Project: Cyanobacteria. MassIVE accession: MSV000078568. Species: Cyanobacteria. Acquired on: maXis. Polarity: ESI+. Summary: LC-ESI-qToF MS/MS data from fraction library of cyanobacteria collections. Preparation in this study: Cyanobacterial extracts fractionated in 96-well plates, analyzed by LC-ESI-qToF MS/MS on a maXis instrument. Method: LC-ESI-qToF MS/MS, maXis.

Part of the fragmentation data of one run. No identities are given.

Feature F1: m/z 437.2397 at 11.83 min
{"ions": [[97.9461, 50], [101.0010, 61], [141.1043, 62], [152.0396, 64], [173.0730, 49], [214.2160, 55], [228.9747, 57], [252.9072, 53], [261.1233, 73], [285.8525, 53], [301.1657, 100], [304.9727, 59], [321.8596, 50], [407.3429, 61], [434.2847, 51], [434.7577, 54], [435.1705, 53], [435.2670, 42], [435.3449, 47]]}

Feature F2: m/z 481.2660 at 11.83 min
{"ions": [[127.1406, 29], [158.9595, 31], [200.1996, 28], [209.0104, 32], [221.0927, 27], [228.2584, 32], [244.1285, 26], [247.2138, 29], [261.1233, 25], [271.1527, 29], [288.1588, 25], [304.9761, 28], [309.0879, 37], [323.8874, 27], [353.1805, 27], [398.2833, 36], [413.2640, 28], [424.1554, 30], [441.2901, 100], [442.2973, 71], [449.0599, 35], [450.2078, 27], [466.3340, 26], [474.2846, 30], [475.2995, 33], [478.7771, 32], [479.2629, 45], [479.3260, 27]]}

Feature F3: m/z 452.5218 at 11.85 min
{"ions": [[189.0143, 6], [201.0314, 6], [207.0185, 4], [214.2419, 6], [215.2488, 5], [228.2617, 9], [240.2632, 4], [242.2882, 4], [248.1319, 6], [286.3006, 5], [298.3017, 4], [366.1081, 5], [390.6703, 4], [393.2158, 6], [394.2110, 5], [419.2268, 5], [446.4619, 4], [449.7820, 5], [450.4711, 4], [452.5157, 100]]}

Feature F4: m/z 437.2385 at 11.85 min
{"ions": [[165.0079, 5], [170.1868, 5], [184.8833, 5], [205.0472, 6], [226.9496, 6], [231.7663, 5], [232.9100, 5], [237.9888, 5], [250.9489, 5], [257.0518, 5], [257.2625, 6], [261.1719, 7], [298.9689, 6], [301.1617, 6], [306.6855, 5], [310.3142, 5], [313.1818, 5], [315.1538, 5], [320.8647, 9], [370.2518, 5], [374.2647, 5], [417.2567, 5], [434.2664, 6], [434.7518, 8], [435.3163, 5], [437.2320, 100]]}

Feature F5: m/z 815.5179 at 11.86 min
{"ions": [[60.0071, 9], [158.9640, 8], [165.0871, 8], [226.9480, 30], [255.9362, 7], [291.1854, 9], [304.2818, 8], [362.9513, 8], [365.8264, 8], [370.0909, 8], [372.8375, 7], [373.2488, 7], [387.9919, 8], [447.9151, 7], [492.3205, 8], [501.9190, 9], [515.2316, 7], [522.3625, 8], [550.8298, 7], [634.8870, 8], [644.3855, 7], [644.4512, 8], [677.8257, 12], [724.2194, 7], [759.0036, 8], [811.7225, 7], [812.5734, 16], [815.5096, 100]]}

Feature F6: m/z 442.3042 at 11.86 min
{"ions": [[170.0181, 49], [197.9700, 71], [215.0502, 51], [256.2643, 58], [273.0540, 48], [287.1499, 49], [304.9070, 73], [304.9778, 54], [315.1561, 70], [357.1457, 48], [358.1785, 46], [373.1527, 52], [399.2377, 46], [411.2471, 56], [420.2299, 67], [439.2435, 33], [439.3246, 44], [439.4671, 71], [439.4963, 100], [440.2487, 63], [440.4015, 61], [440.4930, 70], [440.7650, 57]]}

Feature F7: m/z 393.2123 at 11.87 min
{"ions": [[90.9720, 4], [158.9592, 5], [226.9506, 9], [227.9584, 4], [256.9660, 4], [257.0681, 4], [266.2758, 5], [323.1471, 5], [326.9328, 4], [326.9580, 5], [389.2047, 4], [390.2656, 4], [391.1545, 4], [391.1999, 5], [391.2531, 4], [393.2078, 100]]}

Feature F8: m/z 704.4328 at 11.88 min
{"ions": [[147.1141, 30], [148.1339, 8], [158.9603, 24], [173.0787, 16], [226.9493, 42], [265.9599, 12], [267.0461, 10], [289.0962, 18], [345.1587, 34], [346.1634, 24], [361.1353, 12], [362.9209, 26], [371.1220, 9], [401.2242, 19], [401.9406, 12], [430.9094, 60], [431.9201, 12], [471.3126, 8], [494.3944, 8], [498.8959, 33], [499.9016, 9], [566.8879, 15], [567.3864, 8], [595.3480, 8], [648.3675, 8], [701.3818, 13], [702.3929, 9], [704.4249, 100]]}

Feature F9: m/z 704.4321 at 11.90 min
{"ions": [[133.0970, 5], [147.1157, 6], [158.9635, 12], [226.9497, 61], [227.9531, 9], [289.0951, 8], [290.0971, 9], [294.9369, 8], [345.1586, 35], [346.1619, 8], [348.0818, 6], [362.9248, 39], [401.2228, 8], [418.2045, 5], [430.9118, 88], [431.9213, 6], [432.9151, 9], [469.9200, 5], [498.8979, 36], [537.9226, 5], [566.8861, 29], [567.8854, 7], [634.8760, 7], [639.4057, 6], [701.3992, 11], [702.3984, 9], [702.8622, 7], [704.4256, 100]]}

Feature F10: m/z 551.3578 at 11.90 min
{"ions": [[95.0818, 7], [186.0790, 6], [209.1318, 6], [226.9499, 7], [233.1746, 6], [247.1988, 6], [255.2820, 6], [266.2758, 5], [270.2693, 7], [284.2940, 7], [287.1469, 7], [379.9467, 7], [459.3643, 6], [464.5233, 11], [465.2380, 7], [466.5502, 6], [479.2619, 6], [481.2615, 13], [482.2643, 13], [489.6838, 7], [490.5386, 8], [491.2530, 5], [507.2086, 8], [508.5447, 10], [519.4968, 8], [530.8402, 6], [549.3327, 6], [551.3537, 100]]}

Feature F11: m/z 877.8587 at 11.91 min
{"ions": [[158.9617, 18], [226.9488, 45], [227.9627, 8], [265.9580, 23], [347.1739, 9], [362.9259, 9], [430.9123, 14], [460.2392, 11], [473.9175, 13], [492.2461, 8], [533.2516, 11], [534.2537, 63], [535.2566, 33], [536.2654, 17], [542.8856, 8], [565.2775, 14], [566.9078, 9], [569.3984, 9], [592.2736, 20], [593.2718, 32], [594.2784, 62], [595.2772, 62], [596.2791, 10], [815.4875, 10], [872.5314, 9], [873.5759, 100], [874.5757, 53], [875.5898, 12]]}

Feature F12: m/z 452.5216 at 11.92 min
{"ions": [[133.0839, 2], [141.1327, 3], [166.0884, 2], [184.8886, 2], [187.0383, 2], [197.1809, 2], [216.9250, 3], [226.2543, 2], [228.9476, 2], [243.9265, 2], [254.2796, 2], [257.0580, 2], [268.2927, 2], [280.1906, 3], [312.7167, 2], [317.1991, 2], [320.8678, 2], [329.1816, 2], [336.8342, 2], [385.2312, 4], [413.2590, 3], [414.2168, 3], [419.2287, 4], [421.8304, 3], [428.7878, 2], [450.2392, 5], [450.3347, 3], [452.5154, 100]]}

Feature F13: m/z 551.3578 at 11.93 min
{"ions": [[53.0402, 9], [158.9590, 15], [161.1394, 12], [167.1443, 9], [201.0877, 12], [209.1284, 10], [226.9514, 14], [227.9549, 9], [235.2026, 9], [254.2742, 10], [283.3109, 9], [284.2933, 9], [287.1318, 9], [291.2281, 11], [311.2648, 10], [384.9553, 9], [481.2504, 20], [482.2586, 11], [487.1359, 11], [497.6559, 12], [508.5379, 17], [509.5550, 16], [548.5241, 10], [549.2924, 24], [549.3428, 9], [549.4055, 14], [549.4474, 9], [551.3504, 100]]}

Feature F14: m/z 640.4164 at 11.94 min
{"ions": [[158.0192, 11], [158.9664, 13], [175.1425, 12], [200.9551, 11], [226.9499, 16], [227.1233, 12], [257.1346, 10], [265.9622, 13], [363.9137, 10], [373.1101, 11], [392.2018, 10], [401.9437, 12], [419.2794, 10], [428.1286, 12], [430.9170, 10], [467.5385, 10], [507.5885, 10], [541.2949, 14], [569.3146, 32], [591.2938, 12], [593.2846, 10], [611.5150, 11], [630.3509, 14], [637.4918, 11], [637.5299, 15], [638.2207, 10], [638.4545, 13], [640.4089, 100]]}

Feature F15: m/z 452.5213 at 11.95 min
{"ions": [[175.0134, 4], [184.9860, 5], [189.0880, 6], [208.1480, 5], [226.9463, 5], [242.2835, 5], [255.2899, 4], [280.8939, 4], [293.2252, 4], [353.2591, 4], [384.1979, 4], [387.1059, 5], [401.9380, 4], [419.7562, 4], [449.4438, 4], [452.5162, 100]]}

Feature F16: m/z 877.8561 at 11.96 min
{"ions": [[158.9613, 9], [193.1215, 7], [200.9465, 7], [226.9493, 24], [265.9628, 16], [339.2675, 8], [446.8778, 7], [455.3152, 7], [460.2252, 7], [521.2434, 8], [533.2675, 9], [534.2546, 16], [535.2546, 17], [535.4021, 7], [536.2492, 8], [551.2682, 7], [583.8831, 8], [592.2633, 10], [593.2685, 39], [594.2712, 69], [594.3757, 7], [595.2772, 60], [596.2839, 18], [810.5594, 7], [872.5985, 7], [873.5827, 100], [874.5768, 46], [875.5768, 13]]}

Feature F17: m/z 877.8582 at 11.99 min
{"ions": [[158.9619, 12], [226.9466, 47], [228.9630, 10], [232.8979, 10], [244.1724, 10], [265.9581, 22], [270.9746, 11], [362.9260, 14], [369.0962, 11], [441.2875, 14], [460.2216, 11], [469.9392, 11], [472.3195, 10], [533.2506, 23], [534.2594, 30], [535.2626, 34], [592.2647, 13], [593.2737, 37], [594.2795, 83], [595.2776, 100], [596.2746, 30], [608.8765, 15], [741.8727, 10], [873.5767, 99], [874.5781, 67], [875.4907, 15], [875.5792, 25], [875.6597, 10]]}

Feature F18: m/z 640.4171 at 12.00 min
{"ions": [[102.1266, 17], [129.9860, 43], [143.1048, 17], [151.1114, 22], [158.9617, 21], [186.0900, 20], [200.9443, 18], [226.9559, 17], [261.1285, 31], [265.9726, 18], [301.0793, 18], [301.1691, 33], [306.0102, 22], [337.1419, 18], [397.2841, 21], [404.9084, 17], [449.2004, 17], [546.4996, 18], [569.3114, 50], [570.3348, 25], [573.9528, 17], [596.8207, 17], [626.0574, 17], [636.6783, 17], [637.3845, 21], [637.6959, 25], [637.8604, 22], [640.4080, 100]]}

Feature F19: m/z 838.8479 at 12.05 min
{"ions": [[158.9999, 10], [173.1154, 6], [174.1068, 6], [227.0051, 100], [229.0066, 8], [264.2200, 6], [266.0255, 15], [295.0050, 10], [298.9798, 6], [347.3026, 6], [363.0136, 17], [365.0288, 7], [431.0172, 30], [470.0406, 10], [492.3388, 7], [498.0130, 6], [538.0560, 6], [563.9940, 8], [567.0271, 20], [571.6047, 6], [606.0480, 7], [635.0262, 10], [636.0182, 7], [703.0338, 38], [704.0382, 9], [771.0313, 28], [771.6670, 9], [771.7395, 7]]}

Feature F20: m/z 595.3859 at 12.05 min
{"ions": [[122.1250, 29], [130.0182, 40], [158.9977, 32], [184.9338, 28], [188.1473, 32], [201.0042, 31], [227.0047, 85], [344.2858, 31], [363.0157, 73], [384.7995, 31], [388.9355, 37], [395.0346, 33], [421.2755, 31], [431.0199, 46], [492.6657, 28], [498.3151, 29], [517.3519, 30], [525.4167, 100], [526.4165, 77], [538.7211, 33], [550.7537, 34], [551.0481, 32], [558.7065, 37], [561.4845, 37], [563.4940, 45], [593.4619, 53], [593.5174, 36], [593.7643, 28]]}

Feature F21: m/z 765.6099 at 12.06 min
{"ions": [[159.0017, 71], [161.0904, 15], [227.0052, 100], [227.1923, 17], [266.0416, 18], [285.2464, 16], [287.2276, 57], [289.2340, 18], [293.3072, 19], [295.2639, 15], [309.2896, 17], [352.9915, 18], [355.3088, 22], [356.3153, 18], [361.0427, 17], [363.0090, 39], [399.3469, 17], [420.4002, 19], [431.0163, 34], [463.4309, 23], [499.0177, 30], [508.6729, 23], [567.0189, 21], [635.0209, 21], [701.5397, 17], [706.2842, 18], [762.7441, 24], [763.7776, 18]]}

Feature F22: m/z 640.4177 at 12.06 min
{"ions": [[150.1584, 56], [227.0173, 51], [231.0354, 56], [242.9860, 96], [256.2916, 59], [266.0156, 57], [271.0290, 60], [271.2224, 52], [349.6621, 53], [365.0174, 51], [369.4385, 61], [393.3085, 52], [402.0367, 55], [441.0495, 69], [444.4321, 51], [482.6654, 71], [497.3931, 100], [505.0474, 56], [510.6742, 52], [513.1903, 56], [558.3994, 57], [568.4373, 56], [569.4081, 52], [569.4484, 67], [570.4342, 55], [627.8986, 68], [638.5629, 59], [638.7243, 57]]}

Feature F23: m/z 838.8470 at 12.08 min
{"ions": [[159.0410, 20], [173.1688, 11], [227.0600, 100], [228.0575, 16], [229.0715, 9], [266.0883, 31], [295.0797, 15], [363.1016, 17], [402.1505, 9], [431.1196, 22], [432.1214, 24], [494.8032, 8], [499.1418, 12], [531.1074, 7], [535.7145, 9], [567.1657, 43], [568.1763, 8], [633.7422, 9], [635.1855, 23], [635.2667, 8], [636.1776, 13], [656.2150, 8], [673.0902, 11], [703.1999, 29], [771.2324, 10], [771.8604, 17], [772.3647, 8], [772.8550, 14]]}

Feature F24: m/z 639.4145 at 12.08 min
{"ions": [[130.0476, 47], [159.0429, 75], [194.2051, 39], [227.0607, 85], [228.0632, 51], [266.0976, 55], [301.3211, 78], [303.0596, 48], [367.0757, 43], [402.1318, 54], [405.1382, 42], [407.1443, 39], [421.0923, 49], [432.1346, 39], [485.5209, 56], [497.5206, 100], [498.5168, 40], [521.8484, 41], [569.5887, 74], [570.6027, 63], [575.7927, 52], [576.6529, 41], [601.3358, 40], [635.8941, 42], [636.7579, 41], [637.6642, 48], [637.7075, 56], [637.7845, 59]]}

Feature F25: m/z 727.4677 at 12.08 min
{"ions": [[198.0722, 6], [201.0504, 6], [227.0603, 12], [239.0673, 6], [253.0087, 6], [253.1829, 6], [261.2059, 5], [266.0957, 8], [287.2730, 6], [322.0169, 5], [342.1088, 5], [363.1121, 9], [420.9942, 5], [431.1164, 6], [447.4962, 8], [509.2686, 5], [525.1058, 7], [593.1283, 5], [639.6396, 5], [657.6788, 8], [683.6732, 6], [685.7675, 100], [686.7714, 80], [687.7720, 15], [688.7708, 8], [723.9189, 6], [723.9564, 5], [725.8616, 7]]}

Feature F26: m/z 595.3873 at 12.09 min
{"ions": [[91.0163, 28], [159.0380, 36], [171.1489, 35], [174.1099, 33], [191.0580, 30], [198.0750, 29], [199.1551, 33], [200.2016, 33], [227.0577, 100], [227.1922, 29], [269.2757, 41], [315.2615, 33], [321.0353, 43], [363.1010, 50], [370.3173, 29], [431.1226, 30], [457.0595, 30], [476.1832, 31], [489.1202, 30], [492.7827, 30], [499.6018, 41], [509.5472, 32], [525.5390, 71], [527.5440, 30], [548.5496, 32], [551.8604, 31], [593.5710, 36], [593.7044, 93]]}

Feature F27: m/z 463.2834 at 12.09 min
{"ions": [[159.0393, 87], [215.1931, 13], [225.2728, 14], [227.0598, 100], [228.0602, 20], [244.0550, 18], [261.0612, 14], [266.0934, 18], [275.2442, 14], [275.3012, 14], [295.0828, 14], [325.0571, 14], [325.2183, 15], [325.2509, 16], [327.2430, 17], [337.3204, 19], [373.4001, 16], [375.3684, 15], [382.0475, 15], [393.3989, 35], [394.4071, 25], [394.4466, 16], [415.3924, 21], [427.8393, 15], [431.1110, 13], [461.0228, 27], [461.4582, 14], [461.5122, 35]]}

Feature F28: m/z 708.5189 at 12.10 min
{"ions": [[159.0420, 11], [227.0622, 19], [266.0874, 6], [381.9119, 9], [383.3229, 13], [402.1432, 7], [404.3379, 9], [431.1406, 9], [439.4202, 33], [440.4180, 14], [441.4322, 7], [465.1277, 6], [495.5054, 100], [496.5083, 56], [497.5064, 14], [551.5949, 82], [552.6013, 30], [553.5978, 11], [569.5622, 7], [607.6951, 25], [608.6919, 8], [609.6932, 9], [640.7245, 7], [655.1660, 6], [663.7754, 82], [664.7820, 35], [665.7904, 16], [706.7416, 6]]}

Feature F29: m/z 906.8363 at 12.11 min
{"ions": [[159.0387, 21], [227.0603, 100], [228.0652, 8], [228.1328, 8], [245.2184, 16], [246.2186, 8], [266.0901, 9], [309.0400, 8], [321.0251, 8], [363.1032, 30], [421.2482, 8], [431.1246, 18], [494.8074, 22], [499.1292, 16], [501.2281, 10], [567.1606, 12], [580.5039, 8], [635.1830, 23], [644.6856, 8], [703.2025, 24], [743.2991, 9], [755.1401, 8], [771.2314, 11], [771.9124, 8], [839.2626, 12], [903.9971, 41], [904.9958, 23], [905.1235, 9]]}

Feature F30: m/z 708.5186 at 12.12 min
{"ions": [[227.0636, 3], [266.0912, 2], [364.3431, 3], [383.3312, 8], [439.4186, 21], [440.4221, 8], [495.5107, 100], [496.5157, 36], [497.5139, 5], [551.6013, 52], [552.6056, 25], [553.6001, 5], [607.6921, 18], [608.6974, 9], [663.7820, 60], [664.7855, 31], [665.7901, 11], [666.7861, 3]]}

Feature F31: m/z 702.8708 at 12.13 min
{"ions": [[159.0420, 52], [160.0441, 12], [227.0610, 65], [295.0816, 19], [327.2358, 15], [363.1026, 39], [383.3281, 16], [431.1267, 100], [433.1375, 13], [439.2764, 9], [439.4210, 30], [494.3304, 10], [495.5102, 84], [499.1472, 46], [546.8968, 9], [551.6073, 14], [563.5588, 9], [563.7762, 11], [567.1688, 61], [595.2457, 11], [607.6947, 17], [634.7267, 10], [663.7815, 43], [664.7562, 9], [665.7986, 11], [699.7286, 11], [700.7441, 17], [700.9769, 14]]}

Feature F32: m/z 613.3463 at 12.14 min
{"ions": [[108.1331, 100], [109.1506, 46], [217.2152, 42], [271.1079, 36], [356.2407, 44], [365.1522, 34], [367.3124, 37], [401.1932, 35], [408.1535, 45], [413.2127, 35], [437.4590, 43], [445.0450, 40], [471.4865, 36], [475.1723, 39], [527.4537, 35], [547.6513, 38], [549.7078, 38], [550.5389, 35], [573.6369, 43], [577.6300, 45], [578.6544, 35], [604.0940, 42], [609.0412, 61], [610.6301, 36], [610.6735, 37], [610.9737, 35], [611.6849, 97], [611.8215, 45]]}

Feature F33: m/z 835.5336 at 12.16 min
{"ions": [[159.0381, 5], [159.0657, 5], [173.1633, 100], [173.1960, 4], [174.1696, 15], [175.1683, 8], [178.2018, 5], [207.2017, 5], [217.8933, 5], [227.0626, 54], [271.1119, 5], [292.3459, 5], [295.0873, 11], [363.1060, 11], [431.1271, 17], [432.1223, 6], [455.1006, 4], [499.1466, 8], [529.2928, 5], [531.0944, 5], [567.1768, 10], [635.1885, 5], [686.7789, 5], [702.7658, 6], [703.2170, 9], [771.2275, 10], [771.8467, 5], [800.2559, 6]]}

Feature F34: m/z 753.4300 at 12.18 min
{"ions": [[93.9771, 6], [94.1103, 17], [227.0602, 12], [291.3322, 4], [321.0203, 4], [363.1088, 8], [398.8910, 4], [419.4506, 6], [420.9653, 4], [424.4649, 4], [424.9778, 5], [499.1392, 5], [551.6093, 4], [684.5541, 4], [685.1532, 4], [685.7741, 100], [685.8904, 5], [686.7747, 35], [687.7778, 10], [688.7835, 6], [709.7333, 20], [710.7306, 20], [710.8403, 6], [711.7272, 15], [712.7330, 5], [713.7428, 6], [751.8004, 4], [751.8691, 6]]}

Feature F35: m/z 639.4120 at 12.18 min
{"ions": [[159.0408, 48], [187.1503, 53], [199.1917, 60], [214.2236, 52], [227.0621, 52], [257.0933, 64], [310.9947, 55], [311.3459, 45], [431.1353, 46], [432.1406, 46], [437.3542, 57], [455.5334, 61], [469.4776, 45], [499.1525, 64], [505.1975, 72], [506.1600, 46], [521.8348, 47], [557.5435, 71], [558.5216, 46], [559.6843, 47], [569.5899, 90], [570.5954, 100], [571.6350, 47], [597.7437, 45], [636.8088, 49], [637.2711, 51], [637.7460, 72], [637.8234, 45]]}

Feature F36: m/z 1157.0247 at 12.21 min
{"ions": [[159.0403, 6], [165.1941, 6], [202.0495, 7], [227.0630, 19], [266.0926, 7], [277.0862, 6], [340.0791, 6], [431.1213, 6], [451.2490, 6], [475.1989, 8], [494.8134, 100], [495.8138, 55], [496.8242, 11], [497.5897, 6], [498.8295, 5], [499.1525, 13], [533.1577, 7], [543.0218, 6], [583.5314, 6], [672.8307, 6], [685.7714, 8], [702.0282, 7], [703.2233, 10], [734.3793, 6], [771.2365, 6], [907.2814, 6], [947.7686, 7], [1089.8772, 5]]}

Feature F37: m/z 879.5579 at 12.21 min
{"ions": [[159.0390, 7], [172.8444, 4], [200.2115, 4], [201.0490, 4], [215.1978, 4], [215.2332, 12], [216.2005, 4], [216.2590, 4], [217.2136, 100], [218.2178, 12], [227.0646, 10], [258.2149, 5], [266.0912, 6], [356.1129, 4], [362.3955, 4], [363.1039, 5], [470.0400, 4], [495.8149, 4], [538.1639, 4], [606.1945, 5], [611.1816, 4], [686.8615, 5], [742.2283, 4], [742.2452, 6], [743.3135, 4], [746.2893, 5], [815.9179, 6], [816.9281, 6]]}

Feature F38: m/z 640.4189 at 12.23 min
{"ions": [[71.9112, 83], [162.2121, 75], [215.2307, 70], [217.0277, 73], [256.2810, 67], [261.2608, 89], [266.0981, 63], [312.2509, 64], [363.1081, 59], [369.2319, 63], [441.0872, 61], [457.4933, 64], [488.5781, 84], [506.1863, 73], [510.8102, 64], [513.5135, 66], [516.5768, 63], [519.4359, 92], [550.8647, 59], [553.6390, 88], [569.6019, 63], [570.6036, 95], [596.7610, 59], [626.8061, 58], [637.6736, 100], [637.7693, 64], [637.9301, 61], [638.6821, 64]]}

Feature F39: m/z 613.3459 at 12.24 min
{"ions": [[108.1365, 33], [122.1535, 24], [159.0456, 27], [181.2123, 25], [227.0644, 100], [231.1733, 29], [243.2563, 24], [321.2825, 27], [337.0986, 26], [345.2769, 25], [352.3973, 28], [393.2556, 29], [412.1591, 26], [431.1302, 24], [445.4968, 34], [548.4889, 29], [555.5894, 24], [574.6996, 30], [577.7725, 24], [584.6695, 25], [589.1921, 25], [591.9270, 25], [610.5545, 32], [610.6965, 24], [610.7267, 24], [611.1646, 38], [611.5535, 26], [611.6389, 44]]}

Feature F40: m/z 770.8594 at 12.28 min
{"ions": [[108.1332, 40], [159.0408, 50], [165.1021, 8], [227.0645, 100], [228.0742, 12], [287.2927, 7], [295.0639, 7], [297.2372, 7], [325.3729, 9], [363.1101, 27], [402.1471, 14], [431.1337, 21], [471.4785, 8], [487.5294, 8], [495.8062, 8], [499.1559, 59], [500.1487, 9], [538.1957, 8], [549.7697, 8], [551.7226, 7], [567.1772, 34], [568.1670, 8], [573.2140, 7], [635.1947, 21], [675.8294, 10], [689.7552, 7], [729.2847, 7], [770.8709, 8]]}

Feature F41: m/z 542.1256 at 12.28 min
{"ions": [[108.1370, 43], [201.0480, 40], [228.0649, 54], [266.1033, 62], [283.1907, 56], [301.3238, 52], [337.0976, 47], [363.1085, 41], [373.4196, 41], [377.3385, 43], [439.4104, 47], [453.4340, 41], [459.1623, 44], [494.7872, 54], [503.5182, 60], [507.3674, 43], [507.5629, 48], [508.5654, 43], [509.8413, 60], [534.4182, 51], [538.8475, 100], [539.5398, 53], [539.5997, 57], [539.7702, 60], [539.8742, 67], [540.6018, 45], [542.1177, 62]]}

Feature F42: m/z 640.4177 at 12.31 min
{"ions": [[95.1137, 29], [108.1066, 34], [130.0151, 27], [136.1460, 26], [159.0098, 28], [199.1498, 32], [224.2179, 26], [227.0129, 100], [259.1707, 25], [266.0227, 30], [277.2480, 27], [310.3844, 27], [364.0183, 31], [364.0601, 30], [367.4177, 30], [370.0054, 26], [402.0411, 33], [538.4039, 29], [544.1372, 28], [568.3228, 30], [569.4558, 43], [569.4935, 32], [570.4625, 40], [588.7615, 26], [603.4776, 26], [627.4122, 27], [637.5573, 37], [637.6167, 29]]}

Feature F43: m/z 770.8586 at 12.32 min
{"ions": [[96.0693, 7], [108.1060, 11], [133.0170, 6], [159.0022, 23], [209.0898, 6], [216.1457, 7], [227.0055, 100], [228.0055, 6], [295.0004, 6], [312.2865, 7], [357.3083, 6], [362.3302, 6], [363.0167, 23], [402.0389, 8], [431.0235, 36], [432.2804, 6], [441.3707, 6], [470.0507, 7], [475.0438, 6], [494.6970, 7], [497.4280, 7], [499.0252, 19], [567.0379, 26], [568.0522, 9], [635.0369, 14], [702.5647, 6], [738.6929, 6], [767.7234, 8]]}

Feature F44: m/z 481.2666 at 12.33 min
{"ions": [[135.1490, 22], [188.1522, 29], [198.0289, 22], [213.9942, 17], [227.0014, 21], [231.1409, 17], [244.0107, 24], [245.1283, 28], [254.2115, 25], [255.1740, 24], [350.1278, 17], [366.2510, 19], [391.3879, 25], [411.3259, 21], [414.3674, 20], [434.8585, 18], [439.5033, 19], [441.4088, 100], [441.4669, 19], [442.4084, 19], [443.4202, 14], [451.3587, 19], [478.8955, 21], [479.3514, 20], [479.4489, 25], [479.5301, 20]]}

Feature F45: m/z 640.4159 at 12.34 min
{"ions": [[108.1066, 95], [122.1242, 32], [159.0020, 40], [198.0149, 40], [227.0067, 49], [244.0076, 33], [264.9969, 31], [276.3438, 33], [298.9867, 38], [301.2486, 34], [304.0746, 33], [305.0468, 36], [311.3726, 55], [352.8895, 35], [367.1697, 34], [398.0120, 38], [431.0296, 44], [438.9793, 33], [441.0764, 34], [495.7158, 51], [559.3609, 34], [569.4583, 100], [571.4637, 43], [603.5656, 34], [633.6150, 32], [638.0320, 51], [638.4745, 53], [638.5298, 34]]}

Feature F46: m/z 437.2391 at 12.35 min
{"ions": [[100.8790, 87], [130.0439, 61], [159.0475, 100], [184.9801, 62], [204.2114, 67], [227.0706, 74], [233.0189, 74], [253.9897, 59], [266.0887, 79], [302.3294, 92], [315.3271, 67], [336.0221, 69], [369.4161, 59], [389.4005, 80], [402.9718, 74], [406.4201, 79], [434.4168, 72], [434.4974, 82], [435.4007, 44], [435.4566, 74]]}

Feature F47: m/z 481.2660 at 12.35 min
{"ions": [[133.1475, 56], [144.1464, 70], [159.0400, 63], [165.1712, 60], [214.2201, 53], [227.0720, 64], [245.2336, 61], [278.0905, 50], [311.3837, 61], [315.3271, 60], [317.2496, 66], [368.4219, 71], [380.1494, 50], [398.4686, 61], [411.2828, 59], [413.4375, 57], [413.4780, 61], [441.5115, 100], [442.0159, 71], [442.5319, 59], [444.5223, 64], [459.1894, 54], [475.5001, 53], [478.5064, 79], [478.5438, 69], [478.7275, 37], [479.1078, 36], [479.4799, 43]]}

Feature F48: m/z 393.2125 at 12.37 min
{"ions": [[91.0176, 37], [159.0405, 30], [227.0520, 100], [253.0546, 35], [262.2672, 31], [293.2269, 30], [319.3800, 27], [362.3629, 37], [390.4491, 28], [391.3386, 34]]}

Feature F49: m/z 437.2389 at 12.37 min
{"ions": [[156.0222, 63], [159.0360, 55], [184.9765, 74], [198.0653, 46], [244.0566, 55], [273.1953, 65], [279.2235, 55], [296.3578, 54], [305.0433, 46], [315.2489, 48], [321.0137, 77], [367.3520, 44], [373.1169, 49], [389.0342, 54], [403.4705, 46], [406.4591, 57], [434.4173, 57], [434.4807, 51], [435.4237, 100], [435.4625, 79], [435.4926, 57]]}

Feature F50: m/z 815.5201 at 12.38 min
{"ions": [[91.0195, 16], [165.0847, 17], [203.2428, 16], [225.1937, 21], [227.0582, 79], [243.0437, 16], [273.2710, 18], [279.3233, 17], [295.0741, 18], [321.0119, 16], [391.4431, 18], [403.0267, 16], [431.1115, 26], [432.1288, 19], [465.4324, 18], [481.1237, 17], [481.4906, 18], [499.1449, 25], [523.8480, 18], [538.5118, 68], [539.5189, 100], [540.5238, 79], [577.2040, 18], [693.7993, 16], [753.3682, 16], [813.0382, 23], [813.2906, 16], [813.9751, 16]]}

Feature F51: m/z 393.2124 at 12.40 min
{"ions": [[151.0698, 40], [159.0443, 100], [178.9236, 43], [189.1092, 44], [189.1777, 42], [191.0580, 43], [215.2105, 52], [227.0643, 42], [229.9099, 39], [244.0487, 48], [256.9090, 48], [262.3042, 44], [295.2571, 38], [325.1755, 48], [350.2986, 43], [350.8764, 41], [362.3651, 44], [378.0499, 42], [390.4594, 48], [391.3673, 45], [391.4710, 45]]}
